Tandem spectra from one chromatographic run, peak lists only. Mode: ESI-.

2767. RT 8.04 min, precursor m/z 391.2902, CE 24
top [above 50% of base peak] at m/z 59.013.
low [below 4%] at m/z 60.016.

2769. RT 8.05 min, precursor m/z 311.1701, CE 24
top [above 50% of base peak] at m/z 311.170.
low [below 4%] at m/z 101.056 167.924 183.012 297.696.

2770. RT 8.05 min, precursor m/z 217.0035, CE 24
top [above 50% of base peak] at m/z 59.013 174.992.
high [15-50%] at m/z 171.885 215.010 217.003.
mid [4-15%] at m/z 61.987 72.041 79.874.

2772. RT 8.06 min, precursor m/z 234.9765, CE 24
top [above 50% of base peak] at m/z 59.013.
mid [4-15%] at m/z 191.984 207.953 233.155.
low [below 4%] at m/z 61.987 171.927 175.964.

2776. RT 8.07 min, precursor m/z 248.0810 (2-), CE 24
top [above 50% of base peak] at m/z 248.081.
mid [4-15%] at m/z 74.502 95.894 114.818 124.781 151.643 181.781 184.001 256.798 376.032 388.922 443.881.

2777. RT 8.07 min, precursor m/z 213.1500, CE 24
top [above 50% of base peak] at m/z 213.150.
high [15-50%] at m/z 59.012 61.987 168.989 180.859 197.992.

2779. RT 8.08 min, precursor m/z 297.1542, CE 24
top [above 50% of base peak] at m/z 297.154.
low [below 4%] at m/z 61.987 92.073 150.161 165.203.

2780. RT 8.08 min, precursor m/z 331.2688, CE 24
top [above 50% of base peak] at m/z 331.269.
high [15-50%] at m/z 55.086 58.912 92.077 277.830 302.897.

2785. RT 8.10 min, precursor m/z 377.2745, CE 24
top [above 50% of base peak] at m/z 150.952 265.733 278.086 303.852 339.040.

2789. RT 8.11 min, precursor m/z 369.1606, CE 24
top [above 50% of base peak] at m/z 50.133 50.814 52.655 52.940 64.285 143.357.

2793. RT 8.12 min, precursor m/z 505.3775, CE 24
top [above 50% of base peak] at m/z 59.012.
high [15-50%] at m/z 60.913 61.987 126.928 281.732.

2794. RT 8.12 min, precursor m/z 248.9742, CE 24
top [above 50% of base peak] at m/z 248.974.
high [15-50%] at m/z 184.001.
mid [4-15%] at m/z 226.209.

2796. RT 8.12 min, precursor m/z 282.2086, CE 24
top [above 50% of base peak] at m/z 97.016 282.209.
high [15-50%] at m/z 125.905 141.920 184.019 239.200 254.077.

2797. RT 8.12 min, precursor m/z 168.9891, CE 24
top [above 50% of base peak] at m/z 61.987 83.024.
high [15-50%] at m/z 59.013 69.014 125.096 168.989.

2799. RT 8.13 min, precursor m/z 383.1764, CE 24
top [above 50% of base peak] at m/z 59.012.
high [15-50%] at m/z 323.154.
mid [4-15%] at m/z 96.939 195.121 264.900 297.154 324.156.

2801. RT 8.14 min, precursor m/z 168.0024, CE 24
top [above 50% of base peak] at m/z 61.987 83.024.
high [15-50%] at m/z 68.994 138.830.

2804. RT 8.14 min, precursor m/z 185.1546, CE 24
top [above 50% of base peak] at m/z 185.154.
high [15-50%] at m/z 115.920.
mid [4-15%] at m/z 51.061 61.987 90.116 100.933 141.091 153.082 183.139.

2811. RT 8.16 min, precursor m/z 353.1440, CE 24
top [above 50% of base peak] at m/z 116.928 353.143.
high [15-50%] at m/z 99.925 101.122 179.816 214.036 276.841.

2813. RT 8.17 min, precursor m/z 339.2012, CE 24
top [above 50% of base peak] at m/z 339.201.
low [below 4%] at m/z 61.987 66.090 99.133 256.880 289.038.

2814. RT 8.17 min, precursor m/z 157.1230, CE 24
top [above 50% of base peak] at m/z 115.920 157.123.
high [15-50%] at m/z 100.932 113.925.
mid [4-15%] at m/z 57.974 59.012 98.938 113.096.
low [below 4%] at m/z 89.023 99.925 116.927 119.029.

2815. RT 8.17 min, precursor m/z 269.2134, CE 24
top [above 50% of base peak] at m/z 59.013 269.213.
high [15-50%] at m/z 225.039 267.233.
mid [4-15%] at m/z 69.075 104.981 220.882.

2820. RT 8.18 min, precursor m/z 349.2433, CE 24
top [above 50% of base peak] at m/z 349.241.
high [15-50%] at m/z 85.871 142.049 144.079 272.865 281.226 344.789.

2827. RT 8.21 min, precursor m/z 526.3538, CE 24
top [above 50% of base peak] at m/z 466.331.
high [15-50%] at m/z 467.334.
mid [4-15%] at m/z 92.075 179.819 384.748 465.479 517.677.
low [below 4%] at m/z 51.004.

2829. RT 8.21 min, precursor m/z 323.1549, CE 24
top [above 50% of base peak] at m/z 323.154.
high [15-50%] at m/z 72.205 100.831 120.975 149.400 191.056.
mid [4-15%] at m/z 57.482.

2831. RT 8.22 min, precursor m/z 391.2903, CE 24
top [above 50% of base peak] at m/z 59.013.
low [below 4%] at m/z 331.268.

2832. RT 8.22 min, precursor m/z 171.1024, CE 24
top [above 50% of base peak] at m/z 171.102.
high [15-50%] at m/z 83.024 127.112 168.989.
mid [4-15%] at m/z 61.987 89.023 113.955 154.947 169.087.

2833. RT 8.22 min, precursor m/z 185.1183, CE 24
top [above 50% of base peak] at m/z 115.919 185.118.
high [15-50%] at m/z 80.091 92.075 100.933 141.127 149.990 183.138.

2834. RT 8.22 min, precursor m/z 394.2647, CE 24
top [above 50% of base peak] at m/z 59.013.
high [15-50%] at m/z 61.987 311.167.
mid [4-15%] at m/z 64.948 265.749 280.984 325.184.

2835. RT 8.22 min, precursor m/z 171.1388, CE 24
top [above 50% of base peak] at m/z 171.138.
high [15-50%] at m/z 89.023 127.112 154.947.
mid [4-15%] at m/z 51.014 61.987 71.049 79.951 83.024 125.892 153.091.

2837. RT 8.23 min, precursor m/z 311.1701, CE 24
top [above 50% of base peak] at m/z 311.170.
low [below 4%] at m/z 61.987 183.012 249.918.

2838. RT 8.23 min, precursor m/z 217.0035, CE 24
top [above 50% of base peak] at m/z 59.013 174.992.
high [15-50%] at m/z 61.987 171.885 215.010 217.003.
mid [4-15%] at m/z 63.947 77.949 92.076 125.883 127.870.

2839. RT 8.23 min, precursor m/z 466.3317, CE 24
top [above 50% of base peak] at m/z 61.987 466.331.
high [15-50%] at m/z 55.035 62.061 110.064 207.771 346.954.

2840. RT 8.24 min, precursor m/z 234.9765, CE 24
top [above 50% of base peak] at m/z 59.013.
mid [4-15%] at m/z 191.984 207.953.
low [below 4%] at m/z 50.030 100.136 192.242 233.156.

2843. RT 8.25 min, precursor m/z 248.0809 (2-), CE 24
top [above 50% of base peak] at m/z 248.080.
mid [4-15%] at m/z 50.462 61.134 61.987 115.948.

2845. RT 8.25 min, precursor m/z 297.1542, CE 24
top [above 50% of base peak] at m/z 297.154.
low [below 4%] at m/z 92.077 111.115 114.057.

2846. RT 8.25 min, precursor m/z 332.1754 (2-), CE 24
top [above 50% of base peak] at m/z 332.175.
high [15-50%] at m/z 92.074 104.427 112.485 117.367 524.617.
mid [4-15%] at m/z 50.616 52.438 56.014 71.608 80.990 138.381 621.621.

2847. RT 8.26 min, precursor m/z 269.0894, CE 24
top [above 50% of base peak] at m/z 59.013.
high [15-50%] at m/z 237.870 254.253 267.235.
mid [4-15%] at m/z 51.939 143.151.

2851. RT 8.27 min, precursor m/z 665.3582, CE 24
top [above 50% of base peak] at m/z 665.355.
high [15-50%] at m/z 57.990 59.970 65.978 77.921 92.896 204.000 263.917 620.240.

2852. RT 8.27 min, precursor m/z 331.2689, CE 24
top [above 50% of base peak] at m/z 331.266.
high [15-50%] at m/z 51.947 53.925 84.964 284.843.

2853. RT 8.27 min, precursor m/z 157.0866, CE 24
top [above 50% of base peak] at m/z 115.920.
high [15-50%] at m/z 100.933 113.925 157.087.
mid [4-15%] at m/z 57.974 59.012 98.938 113.096.
low [below 4%] at m/z 96.942 97.065 99.963 111.080 116.928.

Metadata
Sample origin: Homo sapiens
Acquired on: Thermo Q Exactive Orbitrap
Material: cultured cells
Genotype: IFITM3 overexpression
Strain: THP1
Sample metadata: group: THP1 Oe-IFITM3; chromatography: Reversed phase; ACQUITY UPLC HSS T3 (150 x 2.1mm,1.8um)
Project: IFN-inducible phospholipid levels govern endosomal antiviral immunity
